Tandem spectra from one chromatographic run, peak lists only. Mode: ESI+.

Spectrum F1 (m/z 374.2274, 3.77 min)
129.060: 12; 132.096: 6; 152.102: 5; 170.076: 8; 170.113: 20; 173.125: 9; 183.108: 6; 197.124: 61; 198.108: 5; 198.127: 5; 200.086: 6; 201.120: 11; 210.108: 5; 214.103: 8; 215.135: 100; 216.139: 11; 225.120: 5; 230.134: 15; 239.136: 15; 243.085: 35; 251.137: 6; 258.131: 11; 263.137: 6; 285.179: 6; 297.142: 13; 313.174: 5; 327.190: 9; 359.181: 7

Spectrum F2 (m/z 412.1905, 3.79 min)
166.081: 100; 168.061: 21; 175.082: 18; 178.082: 85; 186.072: 18; 196.093: 13; 199.103: 18; 203.113: 15; 206.077: 75; 213.118: 11; 216.119: 11; 221.089: 15; 224.089: 45; 227.136: 28; 231.109: 19; 249.120: 72; 250.124: 14; 267.114: 17; 291.169: 23; 313.119: 11; 321.157: 12; 349.152: 14; 349.210: 15; 359.159: 14; 365.206: 29; 367.164: 15; 394.197: 19; 395.216: 19

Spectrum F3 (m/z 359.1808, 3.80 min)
116.065: 12; 120.076: 23; 121.079: 2; 148.071: 2; 155.113: 3; 156.075: 4; 166.082: 4; 172.111: 7; 183.108: 7; 184.092: 3; 185.160: 2; 187.104: 4; 197.124: 3; 200.135: 4; 201.119: 3; 202.067: 3; 212.088: 9; 212.125: 3; 213.120: 10; 214.104: 6; 217.130: 100; 218.133: 15; 229.114: 3; 245.125: 4; 263.137: 21; 293.113: 3; 298.141: 3; 299.151: 6

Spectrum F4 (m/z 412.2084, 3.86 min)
136.069: 13; 156.072: 13; 159.108: 13; 166.082: 31; 173.124: 32; 178.082: 75; 184.092: 18; 187.103: 15; 196.093: 14; 199.104: 16; 201.118: 18; 206.077: 79; 207.081: 15; 213.119: 17; 215.137: 12; 224.088: 64; 229.152: 14; 235.141: 78; 247.141: 33; 249.120: 17; 262.105: 13; 263.136: 36; 275.136: 13; 291.169: 18; 341.148: 15; 359.159: 100; 360.162: 19; 394.196: 22

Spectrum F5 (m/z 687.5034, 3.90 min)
199.176: 73; 200.179: 8; 211.140: 6; 217.129: 3; 227.172: 100; 228.175: 13; 229.151: 28; 230.155: 3; 231.167: 20; 245.126: 4; 263.136: 3; 342.237: 37; 343.241: 7; 344.253: 19; 345.257: 5; 360.191: 2

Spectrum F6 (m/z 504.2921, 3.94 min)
183.145: 12; 196.093: 10; 211.140: 12; 212.125: 7; 214.104: 20; 230.135: 12; 232.115: 47; 245.162: 11; 261.157: 7; 263.173: 14; 273.158: 10; 277.189: 12; 291.168: 13; 301.153: 12; 309.179: 21; 323.195: 18; 325.210: 6; 337.175: 7; 342.237: 9; 371.217: 8; 420.249: 79; 421.252: 19; 422.262: 6; 432.250: 16; 450.260: 36; 451.263: 8; 468.272: 100; 469.274: 25

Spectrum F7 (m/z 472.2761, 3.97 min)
136.070: 37; 156.071: 37; 182.076: 35; 183.145: 42; 198.071: 44; 199.177: 85; 200.087: 34; 200.124: 65; 206.064: 50; 213.119: 69; 215.135: 41; 218.135: 51; 225.120: 46; 227.172: 54; 229.151: 72; 235.141: 75; 237.121: 49; 251.136: 92; 261.125: 34; 263.137: 68; 281.147: 98; 291.132: 40; 297.142: 34; 299.158: 78; 313.174: 100; 469.229: 34; 470.198: 51; 470.257: 48

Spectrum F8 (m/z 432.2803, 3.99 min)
120.076: 12; 133.081: 100; 140.065: 14; 169.129: 9; 173.124: 10; 177.107: 47; 183.109: 16; 183.145: 15; 186.108: 38; 187.139: 11; 188.067: 14; 193.130: 9; 201.120: 10; 203.100: 24; 204.119: 21; 211.141: 23; 212.125: 11; 213.119: 19; 215.136: 11; 225.120: 10; 238.114: 18; 256.129: 9; 257.147: 31; 263.136: 19; 267.132: 10; 285.142: 9; 297.144: 14; 430.198: 9

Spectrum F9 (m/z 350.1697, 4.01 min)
140.065: 14; 156.096: 7; 160.082: 10; 173.123: 5; 188.077: 4; 188.124: 9; 194.114: 21; 211.140: 24; 212.124: 36; 216.146: 15; 218.160: 4; 221.124: 4; 244.141: 51; 245.144: 6; 258.158: 6; 260.137: 38; 261.139: 8; 262.152: 5; 268.141: 6; 274.153: 5; 286.152: 15; 290.148: 100; 291.151: 16; 304.164: 6; 309.179: 16; 314.148: 13; 319.163: 7; 332.159: 9

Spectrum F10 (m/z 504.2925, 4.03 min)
183.144: 14; 184.103: 13; 196.093: 13; 211.140: 14; 212.125: 19; 213.119: 40; 214.103: 26; 230.135: 39; 232.115: 60; 245.162: 13; 248.145: 13; 277.189: 41; 291.169: 12; 305.184: 21; 307.199: 17; 309.178: 32; 310.176: 24; 323.194: 24; 325.210: 17; 355.186: 14; 407.228: 13; 420.249: 100; 421.253: 26; 422.264: 23; 432.248: 13; 450.261: 40; 468.271: 94; 469.275: 24

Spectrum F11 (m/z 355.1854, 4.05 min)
116.065: 9; 120.076: 13; 139.082: 8; 140.065: 15; 162.087: 8; 166.082: 7; 166.117: 6; 167.076: 8; 192.097: 6; 194.114: 48; 195.113: 6; 201.119: 18; 209.125: 6; 211.140: 58; 212.088: 7; 212.124: 100; 213.127: 14; 217.130: 28; 221.125: 6; 223.141: 6; 230.134: 7; 235.105: 6; 263.136: 6; 295.164: 9; 309.179: 46; 310.183: 9; 319.163: 16; 355.186: 23

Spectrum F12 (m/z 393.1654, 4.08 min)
120.076: 32; 136.070: 30; 164.102: 23; 166.082: 58; 182.078: 22; 192.097: 22; 194.114: 22; 198.109: 20; 200.088: 21; 210.109: 19; 212.124: 34; 214.102: 18; 216.118: 39; 219.109: 18; 230.099: 53; 230.135: 41; 232.115: 36; 234.129: 21; 235.104: 100; 238.116: 19; 251.137: 32; 261.121: 19; 263.137: 20; 279.131: 27; 281.112: 69; 297.143: 20; 309.180: 79; 390.201: 52

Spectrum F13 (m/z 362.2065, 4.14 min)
116.065: 9; 120.076: 35; 121.079: 3; 150.086: 6; 152.101: 3; 166.082: 5; 168.097: 3; 169.129: 5; 172.083: 4; 176.102: 6; 183.109: 6; 186.108: 14; 187.105: 3; 188.066: 5; 201.120: 8; 212.087: 5; 213.120: 100; 214.123: 10; 217.130: 42; 218.134: 8; 229.115: 3; 245.125: 3; 263.137: 17; 299.149: 17; 300.156: 4; 309.179: 4; 313.164: 4; 360.180: 10

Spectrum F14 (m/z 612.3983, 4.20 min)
183.145: 60; 184.148: 7; 211.140: 80; 212.143: 9; 213.119: 3; 245.183: 16; 246.186: 2; 279.168: 2; 296.194: 3; 297.198: 3; 324.226: 2; 342.238: 100; 343.241: 17; 344.245: 3

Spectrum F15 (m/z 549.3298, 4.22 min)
112.070: 4; 120.076: 2; 140.065: 34; 141.069: 3; 166.081: 26; 225.156: 9; 233.161: 6; 253.152: 5; 271.163: 16; 272.166: 3; 279.168: 100; 280.172: 15; 281.175: 2

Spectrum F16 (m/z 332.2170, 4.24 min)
120.076: 100; 121.079: 9; 123.039: 4; 130.045: 4; 132.096: 8; 136.070: 15; 142.045: 7; 146.091: 5; 154.154: 10; 156.062: 4; 160.095: 13; 162.051: 3; 165.050: 9; 170.113: 12; 173.124: 52; 174.127: 7; 175.117: 4; 177.098: 5; 178.082: 7; 182.077: 4; 188.068: 4; 198.108: 3; 201.119: 8; 205.093: 4; 216.119: 44; 217.123: 7; 219.131: 9; 318.179: 16

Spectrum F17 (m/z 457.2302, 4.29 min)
120.076: 4; 136.070: 6; 156.071: 3; 164.102: 4; 173.124: 3; 183.108: 9; 183.145: 3; 197.125: 5; 198.073: 3; 201.119: 59; 202.122: 5; 204.083: 5; 213.119: 3; 215.136: 17; 226.079: 3; 229.115: 23; 229.151: 5; 241.151: 7; 243.131: 18; 247.125: 4; 266.147: 4; 275.137: 6; 283.143: 4; 294.143: 100; 295.146: 17; 312.154: 7; 340.149: 4; 358.160: 3

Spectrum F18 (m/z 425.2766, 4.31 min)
120.076: 16; 136.070: 15; 156.072: 19; 162.086: 11; 169.129: 72; 179.114: 11; 180.098: 11; 183.109: 14; 183.145: 92; 192.098: 11; 197.124: 86; 211.140: 100; 212.142: 13; 213.119: 17; 215.135: 21; 219.146: 13; 229.151: 12; 231.109: 11; 257.126: 16; 260.173: 19; 261.121: 11; 263.138: 11; 265.152: 64; 266.156: 14; 275.137: 11; 405.166: 11; 422.193: 10; 422.231: 13

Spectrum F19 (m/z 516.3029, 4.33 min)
131.065: 22; 133.081: 100; 155.065: 98; 156.071: 29; 173.077: 34; 175.092: 49; 177.108: 48; 195.118: 49; 199.093: 34; 199.176: 26; 213.119: 26; 217.103: 18; 219.119: 20; 239.146: 26; 243.120: 40; 257.134: 17; 261.129: 24; 263.137: 19; 277.117: 21; 287.147: 47; 305.158: 46; 353.134: 43; 369.167: 21; 426.202: 36; 455.249: 17; 499.277: 46; 513.303: 27; 514.223: 22

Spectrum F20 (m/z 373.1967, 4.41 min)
120.076: 31; 136.071: 10; 182.113: 12; 194.113: 21; 196.056: 10; 197.124: 72; 202.086: 14; 209.103: 17; 211.140: 10; 212.125: 21; 214.104: 18; 215.135: 49; 229.152: 14; 230.082: 11; 230.135: 19; 233.162: 17; 239.136: 100; 240.139: 13; 241.116: 12; 241.151: 10; 243.131: 37; 258.132: 51; 309.180: 10; 327.190: 63; 328.194: 14; 352.165: 13; 355.186: 13; 371.159: 11

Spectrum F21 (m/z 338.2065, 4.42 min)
120.076: 4; 146.090: 3; 147.087: 2; 148.107: 2; 156.072: 3; 161.102: 3; 162.086: 2; 166.082: 6; 175.118: 32; 176.123: 5; 177.098: 5; 179.113: 3; 181.130: 7; 183.145: 100; 184.148: 3; 192.098: 4; 193.129: 5; 194.077: 3; 197.124: 5; 207.111: 2; 211.141: 6; 221.125: 3; 229.152: 7; 245.183: 6; 274.189: 4; 279.170: 2; 320.195: 14; 321.199: 2

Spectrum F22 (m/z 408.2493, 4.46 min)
120.076: 17; 132.060: 16; 156.073: 13; 166.082: 15; 178.082: 13; 182.077: 18; 197.124: 16; 198.087: 27; 199.176: 46; 200.104: 11; 210.087: 12; 215.135: 13; 222.109: 13; 227.114: 37; 228.098: 37; 228.119: 12; 233.126: 13; 234.110: 31; 245.126: 100; 246.110: 48; 251.137: 15; 255.110: 27; 257.125: 34; 343.165: 40; 353.148: 17; 357.181: 23; 371.181: 12; 406.197: 17

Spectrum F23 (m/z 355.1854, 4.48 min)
120.076: 15; 140.065: 41; 141.097: 11; 151.118: 11; 156.073: 11; 156.096: 17; 166.083: 11; 178.082: 56; 181.129: 14; 183.108: 25; 184.093: 14; 192.098: 11; 196.093: 11; 197.124: 37; 201.119: 100; 205.092: 11; 206.077: 52; 207.108: 11; 212.123: 24; 213.120: 24; 215.135: 12; 217.130: 14; 224.089: 14; 225.121: 12; 239.135: 22; 248.162: 12; 310.210: 24; 338.195: 24

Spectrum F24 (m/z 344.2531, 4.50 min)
118.081: 4; 129.060: 23; 132.096: 6; 154.081: 3; 168.062: 3; 169.129: 9; 183.144: 27; 184.148: 3; 185.161: 78; 186.087: 5; 186.164: 9; 188.066: 3; 189.098: 2; 195.109: 5; 196.057: 4; 197.124: 100; 198.127: 12; 199.177: 4; 207.109: 4; 213.156: 8; 228.097: 3; 231.109: 7; 231.167: 20; 232.169: 3; 245.183: 4; 250.105: 3; 253.116: 3; 300.085: 3

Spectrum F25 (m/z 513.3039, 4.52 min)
116.065: 10; 156.071: 11; 166.082: 7; 171.145: 7; 172.067: 96; 173.071: 8; 197.124: 15; 199.140: 14; 199.177: 7; 213.120: 73; 214.122: 14; 224.089: 12; 225.119: 9; 227.135: 7; 229.151: 17; 240.131: 12; 249.122: 8; 257.158: 72; 258.160: 8; 263.136: 7; 281.148: 9; 285.154: 100; 286.157: 13; 368.160: 8; 510.226: 7; 510.248: 7; 511.249: 8; 513.302: 9

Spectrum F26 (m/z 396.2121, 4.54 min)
120.076: 23; 128.065: 14; 136.070: 25; 156.071: 12; 166.081: 65; 175.082: 13; 180.097: 11; 183.108: 10; 194.113: 10; 200.067: 18; 200.125: 15; 201.120: 16; 207.109: 23; 221.088: 14; 222.109: 11; 229.116: 12; 229.151: 14; 235.104: 62; 236.107: 11; 237.120: 16; 246.074: 13; 251.137: 21; 281.111: 38; 283.127: 25; 297.143: 33; 350.206: 19; 394.234: 18; 396.213: 100

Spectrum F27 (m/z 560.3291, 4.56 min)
133.080: 8; 140.065: 7; 155.065: 7; 173.076: 3; 175.092: 2; 177.107: 6; 180.059: 6; 195.119: 3; 199.093: 3; 213.119: 2; 225.156: 2; 229.151: 3; 239.145: 2; 243.120: 3; 253.152: 3; 271.163: 16; 272.166: 3; 287.147: 4; 293.145: 100; 294.148: 14; 305.157: 2; 331.174: 2; 543.302: 2

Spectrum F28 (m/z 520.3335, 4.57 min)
131.064: 5; 133.080: 100; 134.084: 6; 156.072: 5; 175.092: 7; 177.107: 76; 178.111: 7; 182.077: 5; 201.119: 5; 213.119: 19; 214.104: 7; 215.135: 7; 221.134: 13; 229.151: 8; 256.127: 4; 261.122: 5; 263.137: 4; 265.161: 5; 279.141: 6; 282.131: 8; 306.143: 5; 343.151: 5; 349.148: 7; 412.183: 15; 503.309: 7; 517.224: 5; 517.265: 6; 518.252: 8

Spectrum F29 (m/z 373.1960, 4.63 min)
156.072: 2; 160.094: 2; 161.102: 3; 177.098: 13; 178.100: 2; 179.113: 4; 194.114: 2; 197.125: 3; 198.109: 2; 205.093: 14; 212.124: 3; 214.104: 100; 215.107: 11; 215.136: 2; 216.118: 6; 225.120: 3; 230.135: 18; 231.139: 3; 255.109: 2; 299.173: 3; 304.163: 5; 352.163: 3; 359.195: 2

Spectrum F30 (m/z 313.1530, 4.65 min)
120.076: 100; 156.097: 22; 158.113: 32; 164.067: 23; 167.056: 26; 172.128: 29; 185.066: 21; 195.052: 21; 202.102: 27; 208.092: 21; 211.083: 23; 220.093: 23; 231.089: 53; 235.083: 50; 235.177: 47; 237.100: 23; 247.084: 56; 248.091: 38; 249.100: 90; 250.102: 28; 251.079: 28; 253.095: 45; 264.205: 32; 265.095: 100; 275.080: 90; 276.083: 32; 283.106: 25; 311.101: 54

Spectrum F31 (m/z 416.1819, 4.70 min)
142.081: 16; 156.072: 12; 157.129: 9; 158.113: 24; 169.129: 15; 178.082: 17; 183.108: 12; 185.124: 13; 188.067: 12; 190.103: 9; 197.124: 16; 201.120: 17; 212.100: 14; 213.120: 9; 215.135: 9; 221.125: 10; 223.104: 100; 224.107: 14; 229.151: 13; 245.183: 24; 255.109: 9; 273.122: 17; 319.127: 15; 413.204: 11; 413.228: 14; 414.203: 9; 414.239: 35; 416.183: 20

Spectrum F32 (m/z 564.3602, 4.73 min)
131.065: 5; 133.080: 100; 134.084: 5; 156.071: 4; 175.092: 8; 177.107: 74; 178.111: 7; 201.119: 4; 205.093: 5; 213.120: 9; 215.134: 3; 221.134: 12; 229.152: 5; 239.143: 4; 247.126: 9; 252.131: 4; 265.159: 4; 279.141: 7; 293.158: 15; 318.179: 7; 392.228: 6; 408.188: 4; 427.255: 3; 516.244: 4; 547.333: 6; 561.252: 4; 561.296: 4; 562.284: 4

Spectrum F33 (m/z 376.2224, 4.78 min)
120.075: 16; 161.102: 30; 162.106: 10; 166.082: 10; 170.113: 11; 179.113: 8; 180.099: 8; 183.145: 42; 185.161: 9; 188.066: 29; 194.113: 11; 198.107: 7; 209.103: 10; 210.108: 8; 214.104: 100; 215.107: 14; 215.135: 9; 216.119: 55; 222.109: 7; 227.135: 8; 229.151: 43; 230.136: 10; 235.141: 8; 241.151: 8; 244.115: 8; 263.136: 14; 354.179: 14; 355.183: 17

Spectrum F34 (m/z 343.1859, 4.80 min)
120.076: 43; 136.071: 38; 146.090: 45; 151.081: 41; 152.066: 35; 152.102: 62; 155.103: 53; 162.086: 36; 172.129: 55; 180.097: 47; 181.094: 34; 182.077: 50; 183.145: 93; 184.092: 100; 185.098: 36; 191.114: 39; 192.097: 33; 193.093: 49; 197.125: 37; 199.176: 36; 209.088: 68; 211.104: 41; 212.086: 33; 233.125: 39; 281.089: 33; 299.047: 41; 299.140: 41; 341.149: 71

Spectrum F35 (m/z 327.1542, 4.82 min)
120.076: 26; 122.055: 11; 136.070: 17; 152.065: 26; 152.102: 26; 158.091: 24; 168.063: 13; 170.076: 100; 171.073: 12; 172.129: 70; 173.125: 14; 175.115: 16; 176.102: 11; 178.081: 16; 180.098: 12; 181.072: 34; 182.077: 24; 189.099: 12; 192.061: 20; 193.092: 16; 194.113: 12; 196.071: 12; 211.103: 18; 222.109: 27; 224.124: 15; 233.126: 13; 250.104: 24; 324.228: 17

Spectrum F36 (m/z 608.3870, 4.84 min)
131.065: 5; 133.081: 100; 134.084: 6; 140.065: 3; 156.071: 6; 166.082: 3; 175.092: 14; 177.108: 81; 178.111: 8; 213.119: 17; 215.136: 3; 221.135: 19; 223.150: 3; 225.156: 6; 229.152: 3; 245.126: 3; 245.184: 3; 247.109: 4; 253.153: 6; 263.137: 5; 265.162: 6; 279.133: 3; 309.188: 4; 337.149: 3; 435.190: 4; 591.361: 4; 605.261: 3; 606.306: 4

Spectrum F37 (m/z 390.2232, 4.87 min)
120.076: 34; 136.071: 31; 149.019: 26; 156.073: 28; 159.108: 100; 166.082: 21; 175.081: 25; 184.046: 36; 186.108: 61; 188.067: 28; 194.113: 28; 197.124: 24; 198.145: 22; 204.119: 64; 214.059: 21; 232.069: 21; 233.125: 52; 234.122: 27; 235.105: 46; 235.141: 23; 241.151: 30; 245.126: 25; 246.113: 37; 261.121: 58; 297.132: 55; 298.135: 22; 327.144: 23; 343.139: 64

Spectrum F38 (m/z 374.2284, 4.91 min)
120.076: 26; 136.070: 13; 164.102: 21; 166.081: 16; 166.118: 12; 178.081: 13; 182.113: 12; 183.145: 32; 186.108: 22; 194.113: 16; 195.144: 12; 200.124: 51; 210.108: 13; 212.086: 13; 212.124: 16; 214.102: 25; 216.119: 14; 225.118: 12; 229.152: 40; 236.125: 16; 248.126: 12; 258.131: 24; 263.136: 100; 264.139: 14; 282.132: 67; 319.163: 19; 323.195: 14; 357.200: 16

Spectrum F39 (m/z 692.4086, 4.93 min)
125.054: 9; 133.081: 88; 134.084: 10; 155.065: 59; 173.077: 22; 173.123: 9; 175.092: 22; 177.107: 100; 195.119: 18; 199.093: 35; 201.119: 12; 204.119: 19; 213.119: 14; 217.104: 17; 219.120: 11; 221.134: 18; 239.145: 23; 243.120: 27; 261.131: 27; 283.174: 16; 287.147: 36; 305.158: 27; 331.174: 22; 349.185: 16; 393.211: 12; 419.230: 11; 675.382: 24; 690.329: 10

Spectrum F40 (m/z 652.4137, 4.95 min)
131.065: 9; 133.081: 100; 134.084: 6; 156.071: 5; 175.092: 19; 177.108: 92; 178.111: 7; 188.066: 5; 201.119: 6; 211.140: 4; 213.120: 19; 221.134: 26; 225.121: 5; 229.151: 14; 261.121: 5; 263.137: 10; 265.162: 7; 279.133: 5; 283.170: 5; 309.188: 5; 343.185: 9; 380.216: 5; 445.229: 6; 635.388: 5; 649.282: 5; 649.326: 6; 650.304: 6; 650.345: 5

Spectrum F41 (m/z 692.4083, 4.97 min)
155.066: 19; 156.072: 21; 169.129: 20; 173.086: 16; 173.123: 30; 177.107: 21; 189.119: 29; 197.125: 44; 201.120: 37; 213.119: 67; 215.135: 18; 227.100: 15; 227.135: 14; 229.151: 22; 239.143: 16; 241.152: 20; 254.101: 13; 263.137: 35; 275.137: 14; 287.144: 15; 301.156: 13; 310.209: 14; 336.152: 14; 369.213: 100; 370.216: 21; 689.311: 27; 689.359: 17; 690.333: 30

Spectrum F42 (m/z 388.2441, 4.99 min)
120.076: 50; 156.071: 46; 166.082: 40; 170.113: 46; 171.144: 53; 173.124: 51; 175.115: 41; 180.097: 70; 186.108: 60; 188.066: 61; 190.104: 57; 194.115: 41; 197.124: 47; 198.109: 46; 204.119: 69; 212.124: 55; 226.152: 48; 227.134: 48; 230.135: 100; 231.111: 50; 233.127: 59; 248.089: 41; 259.104: 40; 275.136: 46; 297.133: 70; 342.180: 45; 343.138: 53; 385.177: 47

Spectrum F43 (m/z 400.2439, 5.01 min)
130.044: 3; 144.096: 2; 169.129: 100; 170.132: 10; 173.124: 3; 186.108: 40; 187.112: 4; 189.119: 3; 194.113: 3; 195.145: 4; 196.093: 2; 197.124: 11; 201.119: 3; 204.119: 75; 205.122: 8; 215.135: 2; 229.117: 2; 239.136: 17; 240.139: 3; 241.151: 4; 285.177: 2; 303.190: 11

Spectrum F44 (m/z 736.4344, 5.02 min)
133.080: 100; 155.065: 51; 156.072: 15; 173.077: 15; 175.091: 24; 177.108: 84; 195.117: 16; 199.093: 29; 199.177: 19; 213.119: 27; 217.104: 13; 221.134: 22; 229.151: 16; 239.145: 16; 243.119: 23; 261.131: 21; 263.137: 16; 283.173: 13; 287.147: 31; 305.156: 20; 331.174: 16; 392.217: 21; 461.169: 19; 507.175: 15; 620.257: 13; 719.408: 14; 733.337: 18; 734.340: 13

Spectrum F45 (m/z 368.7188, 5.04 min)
112.070: 5; 140.065: 100; 141.069: 8; 156.072: 5; 172.128: 29; 177.099: 4; 183.145: 7; 192.098: 4; 194.114: 9; 203.135: 5; 211.141: 4; 225.156: 54; 226.159: 7; 228.098: 7; 229.151: 15; 239.136: 27; 240.139: 4; 253.152: 27; 255.167: 6; 255.205: 7; 259.163: 9; 274.105: 90; 275.109: 15; 305.148: 6; 324.227: 4; 355.164: 6; 366.210: 4; 367.186: 8

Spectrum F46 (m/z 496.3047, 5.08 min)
133.081: 70; 151.092: 21; 155.065: 24; 175.092: 20; 177.108: 100; 187.104: 27; 195.119: 71; 199.092: 47; 213.120: 24; 219.120: 20; 221.134: 26; 229.151: 23; 239.146: 91; 243.120: 68; 250.138: 38; 272.153: 22; 283.173: 69; 287.146: 66; 327.200: 65; 331.173: 50; 371.227: 46; 375.200: 36; 415.254: 25; 479.278: 55; 479.781: 26; 493.235: 25; 493.266: 42; 494.250: 39

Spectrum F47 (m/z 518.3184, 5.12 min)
133.080: 94; 151.092: 24; 155.065: 22; 175.092: 22; 177.107: 100; 195.118: 74; 199.093: 54; 206.111: 21; 219.120: 21; 221.134: 28; 228.124: 28; 239.146: 88; 243.120: 83; 250.138: 28; 272.152: 36; 283.173: 64; 287.147: 86; 294.165: 24; 316.179: 22; 327.200: 63; 331.174: 59; 371.227: 50; 375.201: 36; 415.253: 30; 501.291: 71; 501.793: 38; 515.254: 29; 516.239: 24

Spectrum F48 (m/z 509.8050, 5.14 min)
133.081: 65; 155.065: 33; 177.107: 92; 195.118: 39; 199.092: 46; 213.120: 43; 229.151: 40; 231.167: 59; 239.145: 61; 243.120: 68; 263.137: 100; 264.139: 26; 276.142: 30; 283.173: 58; 287.146: 56; 327.200: 42; 331.173: 36; 363.165: 53; 371.227: 42; 415.253: 31; 418.234: 48; 479.249: 34; 506.253: 44; 506.291: 28; 507.251: 70; 507.282: 98; 508.234: 46; 508.275: 66

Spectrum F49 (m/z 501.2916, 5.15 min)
133.080: 60; 177.107: 69; 195.118: 28; 213.120: 30; 221.134: 25; 229.152: 50; 231.167: 55; 239.145: 51; 243.120: 32; 263.138: 39; 276.139: 37; 277.118: 31; 283.172: 35; 287.146: 26; 327.132: 45; 363.166: 34; 391.161: 36; 438.202: 43; 442.245: 29; 466.266: 30; 483.233: 25; 484.241: 29; 486.247: 41; 497.250: 36; 497.297: 33; 498.226: 100; 499.220: 58; 499.253: 58

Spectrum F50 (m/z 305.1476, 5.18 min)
112.070: 100; 113.073: 8; 120.077: 5; 140.065: 60; 141.069: 5; 142.045: 4; 144.096: 2; 146.091: 31; 147.092: 4; 153.098: 7; 155.113: 3; 158.077: 6; 164.102: 3; 169.130: 3; 192.098: 25; 193.100: 3; 197.124: 4; 199.104: 2; 213.119: 3; 243.131: 2; 244.094: 7; 245.097: 2; 263.137: 3; 263.172: 3

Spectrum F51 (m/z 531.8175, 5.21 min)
133.080: 33; 140.065: 14; 177.107: 34; 195.118: 24; 213.120: 22; 229.151: 100; 231.166: 29; 239.145: 22; 243.119: 19; 263.136: 15; 283.173: 22; 287.146: 26; 300.190: 26; 305.147: 20; 327.200: 17; 331.174: 17; 359.205: 14; 371.227: 18; 387.202: 28; 392.228: 15; 420.224: 37; 528.238: 29; 528.269: 21; 528.318: 13; 529.266: 38; 530.222: 22; 530.259: 50; 530.317: 22

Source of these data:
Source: Aspergillus niger
MS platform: impact II
Study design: Aspergillus niger ATCC 1015 was grown in three different media (YPD, AF6 and EG:JM) to compare its metabolite profiles.
Sample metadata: strain: ATCC 1015; medium: YPD
Study: Aspergillus niger ATCC 1015 in different media
